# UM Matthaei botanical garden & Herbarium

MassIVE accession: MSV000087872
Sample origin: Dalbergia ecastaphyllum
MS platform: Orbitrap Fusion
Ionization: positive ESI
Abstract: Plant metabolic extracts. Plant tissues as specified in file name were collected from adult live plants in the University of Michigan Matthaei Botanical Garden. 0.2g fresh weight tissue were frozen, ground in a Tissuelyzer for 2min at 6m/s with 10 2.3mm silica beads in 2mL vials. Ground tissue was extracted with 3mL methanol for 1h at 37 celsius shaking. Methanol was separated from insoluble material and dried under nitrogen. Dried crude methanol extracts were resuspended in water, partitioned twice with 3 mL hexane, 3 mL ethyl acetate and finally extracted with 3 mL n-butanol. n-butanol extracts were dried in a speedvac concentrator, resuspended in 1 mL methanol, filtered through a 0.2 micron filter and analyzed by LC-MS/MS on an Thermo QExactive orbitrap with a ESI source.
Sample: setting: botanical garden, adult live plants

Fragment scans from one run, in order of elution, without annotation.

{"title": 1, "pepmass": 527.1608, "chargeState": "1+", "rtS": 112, "masses": [83.063, 95.089, 116.135, 146.081, 235.931, 245.924, 263.063, 286.064, 336.365, 347.095, 348.364, 365.106, 527.158], "heights": [4, 4, 3, 26, 4, 4, 4, 5, 4, 11, 4, 71, 100]}

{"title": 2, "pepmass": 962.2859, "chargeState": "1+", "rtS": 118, "masses": [123.044, 231.066, 345.097, 375.086, 507.104, 525.118, 537.120, 543.128, 555.128, 567.127, 659.153, 677.165, 695.174, 847.224], "heights": [10, 15, 9, 11, 15, 78, 36, 61, 19, 14, 46, 100, 87, 9]}

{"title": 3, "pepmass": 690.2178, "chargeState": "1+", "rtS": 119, "masses": [116.071, 123.045, 271.060, 283.060, 285.076, 295.060, 303.087, 345.098, 405.097, 417.096, 423.107, 435.108, 557.142, 575.153], "heights": [5, 7, 25, 23, 5, 8, 5, 7, 100, 4, 51, 29, 8, 8]}

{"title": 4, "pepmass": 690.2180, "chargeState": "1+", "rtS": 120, "masses": [116.071, 123.044, 231.065, 271.060, 283.060, 285.076, 295.059, 303.086, 345.098, 405.097, 423.107, 435.107, 557.144, 575.156], "heights": [5, 5, 5, 20, 26, 5, 7, 5, 7, 100, 48, 32, 9, 10]}

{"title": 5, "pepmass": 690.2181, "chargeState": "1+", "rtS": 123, "masses": [116.071, 123.044, 231.066, 271.060, 283.060, 285.076, 295.060, 303.087, 345.098, 405.097, 423.107, 435.108, 557.143, 575.153], "heights": [5, 7, 4, 23, 22, 4, 9, 5, 5, 100, 45, 25, 5, 8]}

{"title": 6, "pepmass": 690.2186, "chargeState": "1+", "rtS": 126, "masses": [123.044, 271.060, 283.061, 295.060, 336.911, 336.946, 345.097, 405.043, 405.097, 423.108, 435.107, 557.144, 575.156, 599.108], "heights": [9, 19, 17, 7, 7, 8, 10, 5, 100, 48, 33, 11, 9, 5]}

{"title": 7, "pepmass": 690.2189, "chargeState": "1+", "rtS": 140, "masses": [82.918, 116.071, 231.064, 271.060, 283.060, 336.840, 336.879, 345.097, 405.096, 423.106, 435.106, 557.145, 557.644, 571.291], "heights": [5, 5, 6, 18, 16, 7, 14, 7, 100, 27, 30, 9, 5, 5]}

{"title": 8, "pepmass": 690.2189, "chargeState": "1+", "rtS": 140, "masses": [136.086, 189.965, 271.060, 283.060, 303.086, 336.889, 336.931, 345.097, 405.097, 423.107, 435.107, 557.145, 575.155, 670.320], "heights": [5, 5, 21, 18, 8, 11, 17, 9, 100, 38, 35, 8, 8, 6]}

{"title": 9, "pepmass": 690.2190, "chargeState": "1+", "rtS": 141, "masses": [116.071, 123.044, 271.060, 283.059, 336.879, 336.917, 345.096, 405.097, 423.109, 435.107, 557.141, 572.424, 575.153, 636.906], "heights": [6, 7, 16, 27, 7, 17, 7, 100, 30, 35, 6, 6, 11, 6]}

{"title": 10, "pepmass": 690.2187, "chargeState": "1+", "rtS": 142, "masses": [123.044, 271.060, 283.061, 303.086, 336.893, 336.934, 345.095, 405.096, 423.107, 435.107, 447.106, 557.141, 575.154, 669.202], "heights": [10, 11, 15, 10, 13, 7, 8, 100, 40, 47, 10, 9, 9, 6]}

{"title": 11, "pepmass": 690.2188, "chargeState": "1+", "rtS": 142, "masses": [123.044, 231.066, 255.064, 271.061, 283.060, 303.088, 336.874, 336.913, 345.096, 405.097, 423.107, 435.106, 557.144, 575.155], "heights": [8, 5, 6, 16, 17, 7, 11, 8, 8, 100, 38, 44, 15, 10]}

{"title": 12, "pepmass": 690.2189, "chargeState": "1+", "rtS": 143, "masses": [123.044, 231.066, 271.060, 283.059, 295.060, 336.889, 336.927, 345.096, 405.097, 423.108, 435.109, 447.103, 557.144, 575.154], "heights": [9, 5, 15, 14, 7, 11, 6, 8, 100, 32, 30, 8, 12, 10]}

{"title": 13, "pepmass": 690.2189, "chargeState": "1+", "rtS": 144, "masses": [231.066, 271.060, 283.061, 303.086, 336.865, 336.901, 337.024, 345.097, 405.096, 423.108, 435.107, 447.111, 557.146, 575.156], "heights": [6, 15, 21, 7, 8, 13, 6, 9, 100, 32, 43, 6, 9, 10]}

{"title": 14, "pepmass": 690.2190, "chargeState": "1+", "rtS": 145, "masses": [82.920, 123.045, 231.064, 271.060, 283.060, 295.058, 336.873, 345.097, 405.097, 423.108, 435.107, 557.145, 557.727, 575.153], "heights": [5, 6, 7, 15, 20, 6, 21, 6, 100, 31, 51, 11, 8, 13]}

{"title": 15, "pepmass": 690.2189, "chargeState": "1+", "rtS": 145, "masses": [123.044, 255.065, 271.061, 283.061, 297.075, 336.847, 336.887, 393.010, 405.097, 423.106, 435.108, 447.106, 557.146, 575.154], "heights": [9, 7, 16, 13, 7, 11, 14, 7, 100, 32, 46, 7, 6, 14]}

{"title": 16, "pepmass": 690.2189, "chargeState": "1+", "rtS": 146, "masses": [123.045, 231.066, 255.067, 271.059, 283.059, 303.087, 336.826, 336.868, 345.096, 405.096, 423.107, 435.108, 557.143, 575.151], "heights": [6, 6, 6, 8, 19, 11, 8, 15, 7, 100, 25, 38, 14, 15]}

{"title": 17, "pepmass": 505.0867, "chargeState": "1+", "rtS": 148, "masses": [158.996, 177.007, 185.012, 189.007, 201.006, 203.023, 219.018, 245.033, 333.049, 336.850, 336.889, 351.061, 441.069, 459.081], "heights": [15, 6, 12, 8, 5, 9, 28, 16, 38, 6, 7, 5, 32, 100]}

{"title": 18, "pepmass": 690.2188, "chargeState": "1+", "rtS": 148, "masses": [123.045, 253.132, 271.061, 283.060, 295.058, 303.085, 336.853, 336.916, 345.096, 405.097, 423.107, 435.108, 557.144, 575.154], "heights": [6, 5, 7, 17, 6, 8, 16, 6, 6, 100, 28, 39, 8, 8]}

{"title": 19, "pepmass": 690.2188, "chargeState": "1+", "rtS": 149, "masses": [123.044, 231.066, 271.059, 283.060, 336.821, 336.867, 345.096, 405.043, 405.097, 423.108, 435.108, 557.142, 557.577, 575.155], "heights": [7, 5, 16, 17, 8, 14, 7, 6, 100, 33, 40, 9, 6, 11]}

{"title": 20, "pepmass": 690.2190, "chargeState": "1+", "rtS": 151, "masses": [116.070, 123.045, 271.061, 283.061, 303.086, 336.824, 336.866, 345.096, 405.097, 423.108, 435.107, 447.105, 557.144, 575.156], "heights": [5, 12, 9, 19, 7, 10, 13, 8, 100, 39, 41, 7, 14, 11]}

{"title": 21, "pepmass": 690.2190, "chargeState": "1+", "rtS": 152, "masses": [82.923, 123.045, 231.064, 253.050, 271.061, 283.060, 303.082, 336.851, 345.096, 405.097, 423.107, 435.108, 557.144, 575.153], "heights": [4, 6, 7, 6, 9, 13, 4, 12, 8, 100, 26, 34, 11, 8]}

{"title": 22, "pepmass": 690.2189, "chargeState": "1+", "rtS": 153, "masses": [123.044, 231.064, 271.060, 283.062, 336.820, 336.861, 345.097, 405.097, 423.108, 435.108, 447.106, 555.679, 557.142, 575.154], "heights": [7, 4, 9, 18, 6, 13, 6, 100, 26, 46, 6, 5, 6, 10]}

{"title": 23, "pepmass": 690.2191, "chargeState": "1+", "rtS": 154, "masses": [123.044, 231.065, 271.060, 283.061, 336.839, 336.875, 336.960, 345.096, 405.097, 423.110, 435.109, 488.556, 557.144, 575.152], "heights": [7, 8, 10, 13, 10, 9, 5, 9, 100, 28, 34, 5, 7, 11]}

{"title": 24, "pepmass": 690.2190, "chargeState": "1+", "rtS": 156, "masses": [123.044, 271.060, 283.059, 303.086, 336.841, 336.885, 345.095, 405.096, 423.108, 435.107, 447.107, 540.732, 557.142, 575.156], "heights": [7, 11, 23, 9, 10, 10, 9, 100, 23, 38, 8, 5, 8, 10]}

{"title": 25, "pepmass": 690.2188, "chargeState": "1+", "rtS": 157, "masses": [123.044, 231.066, 271.060, 283.060, 303.086, 336.863, 345.096, 405.097, 405.147, 423.106, 435.107, 447.107, 557.144, 575.154], "heights": [9, 7, 9, 14, 5, 13, 10, 100, 7, 27, 42, 6, 11, 11]}

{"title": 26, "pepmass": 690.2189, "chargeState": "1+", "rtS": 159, "masses": [123.044, 271.060, 283.061, 303.087, 336.796, 345.099, 405.096, 423.107, 426.471, 435.108, 447.105, 465.121, 557.146, 575.154], "heights": [8, 12, 18, 10, 15, 9, 100, 28, 6, 47, 6, 6, 11, 12]}

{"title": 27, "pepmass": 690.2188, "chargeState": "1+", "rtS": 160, "masses": [82.920, 123.045, 231.065, 271.061, 272.737, 283.060, 336.868, 345.095, 405.097, 417.094, 423.106, 435.107, 557.144, 575.153], "heights": [5, 8, 8, 11, 5, 18, 12, 9, 100, 4, 25, 42, 10, 11]}

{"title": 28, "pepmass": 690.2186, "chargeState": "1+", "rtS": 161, "masses": [123.044, 231.064, 271.060, 283.060, 303.088, 336.880, 345.096, 405.097, 423.111, 435.108, 447.107, 465.120, 557.143, 575.157], "heights": [13, 8, 13, 18, 8, 15, 9, 100, 20, 54, 9, 7, 9, 10]}

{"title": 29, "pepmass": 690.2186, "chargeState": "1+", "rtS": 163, "masses": [123.045, 255.066, 271.060, 283.059, 303.088, 336.821, 336.864, 345.097, 405.097, 423.106, 435.108, 447.111, 557.141, 575.157], "heights": [7, 6, 8, 16, 11, 6, 12, 10, 100, 27, 45, 6, 14, 9]}

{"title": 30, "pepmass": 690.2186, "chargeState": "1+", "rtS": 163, "masses": [123.045, 231.065, 271.060, 283.060, 303.086, 336.841, 345.097, 405.097, 423.108, 435.107, 447.108, 465.123, 557.143, 575.152], "heights": [8, 6, 8, 17, 9, 13, 9, 100, 30, 49, 7, 6, 14, 16]}

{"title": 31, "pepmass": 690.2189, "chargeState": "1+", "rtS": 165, "masses": [123.044, 231.066, 253.051, 271.061, 283.060, 303.086, 336.835, 336.875, 345.097, 405.097, 423.104, 435.107, 557.145, 575.154], "heights": [8, 7, 5, 10, 12, 8, 11, 6, 11, 100, 22, 47, 12, 13]}

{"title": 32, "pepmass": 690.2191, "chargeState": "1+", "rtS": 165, "masses": [123.044, 231.065, 271.059, 283.060, 303.087, 336.852, 345.097, 405.097, 423.107, 435.107, 447.105, 465.116, 557.146, 575.154], "heights": [12, 9, 10, 14, 6, 12, 5, 100, 26, 44, 5, 4, 12, 10]}

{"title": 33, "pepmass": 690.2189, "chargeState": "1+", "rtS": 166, "masses": [123.044, 231.065, 255.065, 271.059, 283.061, 303.086, 336.862, 345.098, 405.097, 423.108, 435.107, 465.118, 557.145, 575.155], "heights": [8, 4, 4, 9, 19, 8, 11, 8, 100, 20, 47, 5, 9, 11]}

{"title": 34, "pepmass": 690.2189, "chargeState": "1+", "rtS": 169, "masses": [123.045, 231.066, 255.065, 271.059, 283.059, 336.868, 345.098, 405.096, 423.106, 435.107, 447.107, 465.117, 557.149, 575.153], "heights": [8, 7, 7, 8, 16, 9, 12, 100, 25, 55, 6, 5, 15, 14]}

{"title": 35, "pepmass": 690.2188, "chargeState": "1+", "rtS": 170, "masses": [123.044, 231.064, 271.060, 283.060, 295.061, 303.086, 336.860, 336.901, 345.095, 405.097, 423.108, 435.107, 557.146, 575.157], "heights": [5, 5, 10, 16, 6, 8, 8, 4, 13, 100, 22, 48, 8, 11]}

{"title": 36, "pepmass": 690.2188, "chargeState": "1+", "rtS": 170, "masses": [123.044, 231.066, 255.065, 271.060, 283.059, 303.086, 336.870, 345.097, 405.097, 423.105, 435.107, 447.108, 557.142, 575.157], "heights": [6, 8, 6, 9, 16, 5, 6, 12, 100, 24, 43, 7, 11, 10]}

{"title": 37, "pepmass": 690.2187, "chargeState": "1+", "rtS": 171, "masses": [123.044, 231.066, 271.060, 283.060, 303.086, 336.815, 336.856, 345.097, 405.097, 423.107, 435.107, 447.107, 557.146, 575.152], "heights": [7, 5, 8, 15, 7, 4, 9, 7, 100, 20, 46, 7, 9, 12]}

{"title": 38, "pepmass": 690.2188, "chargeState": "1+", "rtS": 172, "masses": [123.044, 231.066, 271.060, 283.060, 285.073, 303.087, 336.900, 345.097, 405.096, 423.107, 435.107, 447.105, 557.145, 575.154], "heights": [9, 6, 11, 15, 5, 7, 9, 9, 100, 22, 51, 7, 11, 11]}

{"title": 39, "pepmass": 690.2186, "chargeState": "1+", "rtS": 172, "masses": [123.044, 231.064, 271.060, 283.060, 303.087, 336.904, 345.096, 405.097, 423.107, 435.107, 447.109, 465.118, 557.143, 575.155], "heights": [8, 6, 8, 13, 7, 7, 10, 100, 24, 50, 6, 6, 10, 13]}

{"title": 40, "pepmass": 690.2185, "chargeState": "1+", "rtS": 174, "masses": [231.065, 271.061, 283.061, 303.086, 336.875, 336.912, 345.096, 405.097, 423.108, 435.107, 435.162, 447.106, 557.144, 575.155], "heights": [6, 10, 13, 6, 6, 5, 10, 100, 21, 53, 5, 7, 11, 15]}

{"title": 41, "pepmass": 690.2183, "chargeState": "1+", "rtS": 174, "masses": [123.044, 231.065, 255.064, 271.059, 283.060, 303.084, 336.876, 345.095, 405.097, 423.106, 435.106, 447.109, 557.144, 575.157], "heights": [8, 6, 4, 10, 10, 10, 6, 9, 100, 23, 43, 5, 8, 13]}

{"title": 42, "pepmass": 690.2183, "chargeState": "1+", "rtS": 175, "masses": [123.044, 231.066, 253.050, 271.059, 283.059, 303.087, 336.889, 345.096, 405.096, 423.107, 435.108, 447.109, 557.146, 575.157], "heights": [9, 6, 4, 10, 16, 12, 7, 8, 100, 18, 47, 5, 10, 11]}

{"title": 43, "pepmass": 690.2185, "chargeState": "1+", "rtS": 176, "masses": [123.044, 255.065, 271.060, 283.060, 303.087, 336.896, 345.096, 405.097, 423.107, 435.107, 447.109, 465.118, 557.143, 575.156], "heights": [7, 5, 6, 14, 7, 7, 12, 100, 22, 49, 6, 6, 15, 13]}

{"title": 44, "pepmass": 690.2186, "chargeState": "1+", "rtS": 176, "masses": [123.044, 231.065, 271.060, 283.059, 285.076, 303.087, 336.860, 345.094, 405.097, 423.107, 435.107, 447.108, 557.145, 575.153], "heights": [8, 8, 6, 14, 4, 6, 5, 11, 100, 22, 47, 9, 14, 12]}

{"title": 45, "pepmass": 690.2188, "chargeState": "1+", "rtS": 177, "masses": [123.044, 231.064, 255.065, 271.060, 283.060, 303.087, 336.915, 345.097, 405.097, 423.106, 435.108, 447.109, 557.149, 575.155], "heights": [6, 5, 5, 6, 17, 7, 5, 8, 100, 24, 45, 6, 10, 12]}

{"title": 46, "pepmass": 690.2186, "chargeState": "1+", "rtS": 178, "masses": [123.044, 231.064, 271.060, 283.061, 297.077, 303.086, 336.902, 345.098, 405.097, 423.107, 435.108, 447.107, 557.142, 575.154], "heights": [6, 5, 7, 14, 4, 7, 7, 8, 100, 20, 51, 6, 11, 14]}

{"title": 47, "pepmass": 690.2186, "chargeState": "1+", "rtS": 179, "masses": [123.044, 231.065, 255.065, 271.060, 283.060, 303.087, 345.096, 405.096, 423.108, 435.108, 447.108, 465.118, 557.145, 575.154], "heights": [10, 7, 4, 7, 12, 6, 9, 100, 19, 50, 7, 4, 13, 12]}

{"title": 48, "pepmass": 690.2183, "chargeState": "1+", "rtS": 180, "masses": [123.044, 231.065, 253.049, 271.060, 283.061, 303.085, 345.098, 405.097, 423.107, 435.107, 447.109, 465.120, 557.145, 575.157], "heights": [9, 6, 5, 10, 13, 8, 11, 100, 23, 48, 6, 4, 14, 8]}

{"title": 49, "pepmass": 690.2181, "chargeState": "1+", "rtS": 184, "masses": [123.044, 231.065, 255.065, 271.060, 283.060, 303.085, 345.097, 405.097, 423.108, 435.107, 447.106, 465.118, 557.143, 575.153], "heights": [8, 5, 3, 7, 15, 8, 10, 100, 20, 50, 6, 4, 13, 13]}

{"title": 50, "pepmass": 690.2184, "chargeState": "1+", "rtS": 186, "masses": [123.044, 231.065, 255.064, 271.060, 283.060, 303.086, 345.097, 405.097, 423.107, 435.107, 447.109, 465.121, 557.143, 575.154], "heights": [7, 6, 4, 7, 16, 7, 11, 100, 17, 49, 6, 4, 12, 12]}

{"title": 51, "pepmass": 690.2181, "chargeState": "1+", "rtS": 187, "masses": [123.044, 231.065, 253.051, 255.065, 271.061, 283.060, 303.086, 345.096, 405.097, 423.107, 435.107, 447.105, 557.143, 575.154], "heights": [8, 6, 4, 4, 6, 15, 7, 9, 100, 19, 47, 7, 12, 12]}

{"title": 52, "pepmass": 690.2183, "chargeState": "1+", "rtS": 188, "masses": [123.044, 231.065, 253.049, 255.066, 271.059, 283.060, 303.086, 345.097, 405.097, 423.107, 435.107, 447.108, 557.143, 575.155], "heights": [7, 7, 4, 4, 7, 14, 8, 12, 100, 19, 53, 5, 12, 13]}

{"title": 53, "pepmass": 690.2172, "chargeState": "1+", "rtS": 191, "masses": [123.044, 231.065, 271.060, 283.060, 303.086, 345.096, 405.097, 423.108, 435.107, 445.046, 447.108, 547.073, 557.144, 575.154], "heights": [8, 7, 6, 15, 7, 10, 100, 18, 49, 5, 6, 5, 13, 12]}

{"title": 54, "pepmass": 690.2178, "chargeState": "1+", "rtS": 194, "masses": [123.044, 231.065, 255.065, 271.060, 283.060, 303.086, 345.096, 405.097, 423.107, 435.107, 447.106, 465.118, 557.144, 575.155], "heights": [9, 8, 4, 5, 14, 8, 11, 100, 16, 50, 7, 4, 13, 12]}

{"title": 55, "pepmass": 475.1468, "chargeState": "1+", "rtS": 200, "masses": [247.060, 259.060, 277.070, 289.070, 301.070, 307.080, 313.068, 325.095, 343.080, 361.092, 373.092, 391.102, 403.103, 439.123], "heights": [68, 54, 49, 94, 64, 49, 89, 100, 73, 42, 63, 65, 36, 38]}

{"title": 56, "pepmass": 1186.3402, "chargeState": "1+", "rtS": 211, "masses": [231.065, 283.061, 303.087, 345.096, 379.082, 405.097, 423.107, 427.100, 435.107, 447.105, 457.113, 481.114, 557.145, 575.154], "heights": [9, 16, 7, 13, 7, 100, 23, 7, 66, 7, 25, 7, 30, 41]}

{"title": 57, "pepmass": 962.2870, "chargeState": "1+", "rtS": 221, "masses": [231.065, 285.076, 373.071, 415.081, 423.107, 507.107, 525.119, 537.118, 543.130, 555.127, 567.131, 659.153, 677.164, 695.176], "heights": [24, 35, 38, 17, 19, 28, 100, 27, 23, 29, 20, 24, 48, 65]}

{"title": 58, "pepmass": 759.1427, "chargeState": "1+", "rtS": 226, "masses": [253.038, 297.028, 303.050, 315.039, 339.039, 395.080, 397.059, 413.090, 415.070, 439.069, 457.081, 459.060, 501.070, 519.082], "heights": [35, 36, 100, 42, 47, 31, 40, 39, 27, 37, 71, 34, 26, 77]}

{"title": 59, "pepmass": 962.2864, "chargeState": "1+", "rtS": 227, "masses": [231.065, 285.075, 373.071, 403.081, 423.108, 507.108, 525.118, 537.117, 543.129, 555.127, 567.129, 659.155, 677.165, 695.175], "heights": [21, 14, 21, 14, 15, 22, 92, 32, 50, 17, 15, 45, 100, 89]}

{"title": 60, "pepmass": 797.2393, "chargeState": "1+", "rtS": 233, "masses": [115.039, 144.081, 217.097, 287.055, 299.055, 311.055, 329.065, 353.065, 383.075, 395.077, 413.086, 431.097, 449.108, 581.150], "heights": [2, 17, 28, 3, 3, 5, 38, 7, 7, 3, 11, 30, 100, 28]}
